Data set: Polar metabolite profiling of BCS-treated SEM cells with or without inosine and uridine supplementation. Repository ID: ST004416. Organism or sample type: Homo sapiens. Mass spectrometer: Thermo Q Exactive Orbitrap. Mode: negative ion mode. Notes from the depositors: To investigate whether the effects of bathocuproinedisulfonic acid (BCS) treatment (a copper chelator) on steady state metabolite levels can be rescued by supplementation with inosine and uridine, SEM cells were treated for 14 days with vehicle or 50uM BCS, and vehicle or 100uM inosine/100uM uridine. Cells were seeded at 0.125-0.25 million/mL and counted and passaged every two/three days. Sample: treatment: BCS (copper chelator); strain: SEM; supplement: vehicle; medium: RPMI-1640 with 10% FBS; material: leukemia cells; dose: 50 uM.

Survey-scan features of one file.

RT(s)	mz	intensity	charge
867	77.970	2.1e4	-
867	276.016	2.0e4	-
867	138.943	2.0e4	-
868	237.004	2.8e4	-
868	94.984	2.8e4	-
869	358.881	2.9e4	-
869	243.180	2.5e4	-
869	341.109	2.1e4	-
869	360.888	1.8e4	-
871	394.986	5.6e4	-
871	124.989	5.5e4	-
871	130.089	2.8e4	-
871	264.899	2.3e4	-
871	258.008	1.8e4	-
871	380.048	1.7e4	-
872	175.018	5.4e4	-
872	541.068	3.1e4	-
872	193.025	2.6e4	-
872	343.031	2.4e4	-
872	209.010	2.1e4	-
872	293.997	2.0e4	-
873	381.970	7.2e4	-
873	313.020	3.1e4	-
873	135.021	2.3e4	-
873	243.015	2.2e4	-
873	315.001	2.1e4	-
874	118.024	2.0e4	-
874	219.042	2.0e4	-
874	136.941	2.0e4	-
875	220.937	5.8e4	-
875	225.005	3.5e4	-
875	177.093	2.5e4	-
875	341.073	2.2e4	-
875	260.918	2.1e4	-
875	144.977	2.0e4	-
875	245.030	1.8e4	-
875	123.021	1.8e4	-
877	195.907	1.4e5	-
877	356.026	7.3e4	-
877	477.052	2.4e4	-
877	365.975	2.1e4	-
878	222.983	2.3e4	-
878	127.078	1.7e4	-
879	197.997	2.8e4	-
879	263.475	2.6e4	-
879	207.014	1.8e4	-
880	445.062	2.6e4	-
881	175.019	4.4e4	-
881	134.917	2.6e4	-
881	185.010	2.4e4	-
883	417.067	4.4e4	-
883	194.047	2.0e4	-
883	385.042	1.9e4	-
884	87.009	3.7e5	-
884	155.990	4.3e4	-
884	385.007	2.8e4	-
884	335.026	2.7e4	-
884	431.047	2.4e4	-
884	395.173	2.4e4	-
884	287.953	1.9e4	-
885	394.938	6.4e4	-
885	572.001	2.3e4	-
886	94.977	3.0e4	-
886	442.963	2.7e4	-
886	187.062	2.3e4	-
886	274.880	2.2e4	-
886	330.980	2.1e4	-
886	321.046	2.1e4	-
886	715.945	1.9e4	-
888	210.932	3.0e4	-
888	281.249	2.3e4	-
888	391.033	2.2e4	-
888	151.041	2.2e4	-
888	257.031	1.9e4	-
888	92.027	1.9e4	-
889	194.907	8.7e5	-
889	254.982	8.0e5	1
889	229.977	6.0e5	1
889	185.988	2.6e5	-
889	272.883	2.0e5	-
889	384.003	1.2e5	-
889	141.021	8.6e4	-
889	428.933	3.6e4	-
889	395.000	3.3e4	-
889	155.990	3.1e4	-
890	275.041	7.5e4	-
890	233.031	2.8e4	-
890	216.993	2.4e4	-
890	312.894	1.9e4	-
891	175.034	4.6e4	-
891	192.912	4.6e4	-
891	276.932	3.5e4	-
891	233.925	2.8e4	-
891	286.912	2.7e4	-
891	310.902	2.6e4	-
891	130.016	2.6e4	-
891	168.083	2.4e4	-
891	199.955	2.3e4	-
891	184.992	2.2e4	-
891	400.853	2.0e4	-
891	219.940	1.9e4	-
891	197.010	1.9e4	-
892	130.052	2.4e4	-
892	211.019	2.1e4	-
892	127.041	2.1e4	-
894	479.068	4.9e4	-
894	305.015	3.5e4	-
894	325.014	3.0e4	-
894	287.041	2.6e4	-
894	132.032	2.4e4	-
895	218.945	3.5e4	-
895	492.932	2.6e4	-
895	186.990	2.5e4	-
895	138.972	2.3e4	-
895	264.899	2.2e4	-
895	276.016	1.9e4	-
896	369.003	9.1e4	-
896	164.985	2.7e4	-
896	189.041	2.6e4	-
896	419.047	2.5e4	-
896	333.019	2.3e4	-
896	138.943	2.3e4	-
896	136.893	2.2e4	-
897	242.961	3.5e4	-
897	379.052	3.1e4	-
897	197.997	2.7e4	-
897	351.057	2.6e4	-
897	199.098	2.5e4	-
897	390.032	2.3e4	-
897	154.986	2.3e4	-
897	269.212	2.3e4	-
897	258.894	2.1e4	-
898	277.144	2.2e4	-
900	309.916	3.3e4	-
900	151.041	2.6e4	-
900	83.025	1.8e4	-
901	94.984	2.5e4	-
901	334.998	2.3e4	-
902	378.988	2.3e5	1
902	197.959	5.2e4	-
902	410.744	3.1e4	-
902	176.934	2.4e4	-
903	112.989	2.0e5	-
903	258.921	1.6e5	-
903	100.012	2.6e4	-
903	264.899	2.5e4	-
903	203.021	2.4e4	-
903	217.977	2.0e4	-
904	427.958	3.8e4	-
904	126.987	2.9e4	-
904	335.902	2.4e4	-
904	233.924	1.9e4	-
906	432.942	6.8e4	-
906	74.994	4.8e4	-
906	292.982	3.9e4	-
906	181.993	3.1e4	-
906	281.249	2.8e4	-
906	170.981	2.7e4	-
906	127.078	2.5e4	-
906	411.991	2.5e4	-
906	241.965	2.3e4	-
907	111.010	4.0e5	-
907	322.980	1.7e5	-
907	167.977	1.2e5	1
907	510.885	9.2e4	1
907	822.930	8.1e4	1
907	411.180	5.2e4	-
907	102.742	4.3e4	-
907	259.921	3.9e4	-
907	275.979	3.5e4	-
907	488.937	3.2e4	-
907	807.940	2.7e4	-
907	178.052	2.0e4	-
908	212.974	1.7e5	-
908	153.994	3.7e4	-
908	454.923	3.0e4	-
908	180.031	2.9e4	-
908	324.976	2.5e4	-
908	130.016	2.4e4	-
908	395.173	2.3e4	-
908	194.047	2.0e4	-
908	126.906	2.0e4	-
909	96.960	6.1e5	-
909	410.988	1.5e5	-
909	508.927	4.9e4	-
909	260.873	4.5e4	-
909	153.993	4.1e4	-
909	533.059	2.9e4	-
909	150.003	2.5e4	-
909	297.883	2.2e4	-
909	118.031	1.9e4	-
909	233.031	1.9e4	-
909	468.959	1.7e4	-
911	410.983	1.1e5	-
911	410.997	5.9e4	-
911	806.936	5.8e4	-
911	414.951	3.6e4	-
911	124.005	3.1e4	-
911	170.996	3.1e4	-
911	143.036	3.0e4	-
